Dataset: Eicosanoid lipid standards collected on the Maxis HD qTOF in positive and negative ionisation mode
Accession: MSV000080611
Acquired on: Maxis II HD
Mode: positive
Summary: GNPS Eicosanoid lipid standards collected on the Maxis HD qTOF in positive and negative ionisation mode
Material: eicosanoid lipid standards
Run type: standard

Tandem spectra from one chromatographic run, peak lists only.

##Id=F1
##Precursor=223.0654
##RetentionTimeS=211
|Product m/z|Abundance (%)|
|:-:|:-:|
|209.0140|100|
|207.0344|77|
|171.0132|62|
|169.0373|46|
|206.2007|40|
|150.1360|38|
|191.0025|34|
|194.9960|26|
|210.0122|25|
|137.0077|23|
|79.0530|17|
|196.9749|16|
|151.0061|15|
|93.0770|14|

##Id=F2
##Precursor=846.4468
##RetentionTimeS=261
|Product m/z|Abundance (%)|
|:-:|:-:|
|119.0869|100|
|415.2128|78|
|135.0819|61|
|107.0858|14|
|416.2153|14|
|281.1412|12|
|120.0901|11|
|129.0570|8|
|136.0844|7|
|147.0661|5|
|111.0455|5|
|415.1579|4|
|282.1421|3|
|432.2391|3|

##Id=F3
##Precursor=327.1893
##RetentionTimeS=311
|Product m/z|Abundance (%)|
|:-:|:-:|
|219.0585|100|
|327.1887|84|
|201.0490|71|
|173.0504|19|
|105.0460|13|
|215.0740|12|
|125.0174|10|
|202.0619|7|
|75.0244|5|
|141.0088|5|
|271.1391|5|
|203.0608|4|
|155.0852|4|
|129.0702|4|

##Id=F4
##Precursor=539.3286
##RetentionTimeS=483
|Product m/z|Abundance (%)|
|:-:|:-:|
|497.2829|100|
|539.3315|57|
|498.2778|26|
|82.9448|9|
|498.0036|7|
|133.0887|7|
|497.9707|7|
|442.2223|6|
|498.2310|5|
|516.3058|5|
|309.1221|5|
|492.2129|5|
|177.1009|4|
|497.2045|4|

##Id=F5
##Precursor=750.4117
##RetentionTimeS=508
|Product m/z|Abundance (%)|
|:-:|:-:|
|709.3836|100|
|710.3877|36|
|711.3846|24|
|693.3527|13|
|695.3563|7|
|694.3538|5|
|333.0692|4|
|331.1438|4|
|387.2106|3|
|147.1178|3|
|653.3234|3|
|696.3536|3|

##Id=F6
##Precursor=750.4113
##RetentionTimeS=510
|Product m/z|Abundance (%)|
|:-:|:-:|
|709.3834|100|
|710.3868|34|
|711.3835|26|
|693.3543|17|
|694.3578|5|
|695.3500|5|
|387.2128|4|
|331.1462|3|
|487.1840|3|
|333.0689|3|
|147.1179|3|
|653.3231|3|

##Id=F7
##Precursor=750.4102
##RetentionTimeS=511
|Product m/z|Abundance (%)|
|:-:|:-:|
|709.3839|100|
|710.3871|40|
|711.3818|25|
|693.3525|13|
|694.3536|7|
|695.3511|5|
|331.1442|4|
|387.2113|3|
|712.3856|3|
|487.1863|3|
|653.3168|3|
|333.0691|2|
|147.1178|2|

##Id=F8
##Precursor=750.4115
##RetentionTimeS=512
|Product m/z|Abundance (%)|
|:-:|:-:|
|709.3843|100|
|710.3879|36|
|711.3830|24|
|693.3528|14|
|694.3576|8|
|695.3551|6|
|331.1471|4|
|487.1846|3|
|387.2113|3|
|333.0697|2|
|147.1192|2|
|653.3215|2|

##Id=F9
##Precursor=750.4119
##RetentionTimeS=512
|Product m/z|Abundance (%)|
|:-:|:-:|
|709.3835|100|
|710.3878|36|
|711.3835|26|
|693.3524|15|
|694.3566|7|
|695.3535|6|
|331.1480|3|
|387.2101|3|
|333.0711|3|
|653.3237|3|
|487.1862|2|
|712.3837|2|

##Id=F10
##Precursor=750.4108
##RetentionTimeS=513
|Product m/z|Abundance (%)|
|:-:|:-:|
|709.3843|100|
|710.3872|36|
|711.3835|25|
|693.3530|14|
|694.3577|6|
|695.3542|6|
|331.1446|4|
|387.2108|3|
|333.0699|3|
|487.1868|3|
|653.3190|3|
|147.1191|2|

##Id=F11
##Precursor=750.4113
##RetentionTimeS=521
|Product m/z|Abundance (%)|
|:-:|:-:|
|709.3843|100|
|710.3872|36|
|711.3839|25|
|693.3539|15|
|694.3569|7|
|695.3542|5|
|331.1480|4|
|333.0701|3|
|487.1859|3|
|387.2113|3|
|653.3202|2|
|147.1185|2|

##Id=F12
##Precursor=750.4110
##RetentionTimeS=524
|Product m/z|Abundance (%)|
|:-:|:-:|
|709.3835|100|
|710.3871|35|
|711.3834|26|
|693.3538|14|
|694.3536|6|
|695.3516|5|
|333.0699|4|
|331.1483|3|
|487.1873|3|
|387.2105|2|

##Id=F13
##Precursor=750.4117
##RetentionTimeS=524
|Product m/z|Abundance (%)|
|:-:|:-:|
|709.3835|100|
|710.3870|36|
|711.3831|25|
|693.3528|14|
|694.3561|7|
|695.3524|5|
|487.1875|4|
|331.1482|4|
|333.0682|3|
|147.1182|3|
|387.2110|3|
|653.3210|2|
|471.1538|2|

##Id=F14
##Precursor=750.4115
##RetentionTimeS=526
|Product m/z|Abundance (%)|
|:-:|:-:|
|709.3826|100|
|710.3857|36|
|711.3837|27|
|693.3542|15|
|694.3566|6|
|695.3530|4|
|331.1455|3|
|653.3199|2|
|487.1868|2|

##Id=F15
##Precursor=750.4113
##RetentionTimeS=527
|Product m/z|Abundance (%)|
|:-:|:-:|
|709.3835|100|
|710.3881|35|
|711.3830|25|
|693.3539|15|
|694.3569|5|
|695.3526|5|
|331.1462|3|
|333.0680|3|
|487.1877|2|
|653.3229|2|

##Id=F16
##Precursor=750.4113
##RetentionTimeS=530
|Product m/z|Abundance (%)|
|:-:|:-:|
|709.3831|100|
|710.3862|41|
|711.3837|28|
|693.3543|17|
|694.3526|6|
|695.3505|6|
|333.0667|5|
|331.1484|5|
|487.1770|4|
|653.3212|3|
|147.1167|3|
|521.2281|3|
|471.1551|2|
|387.2110|2|
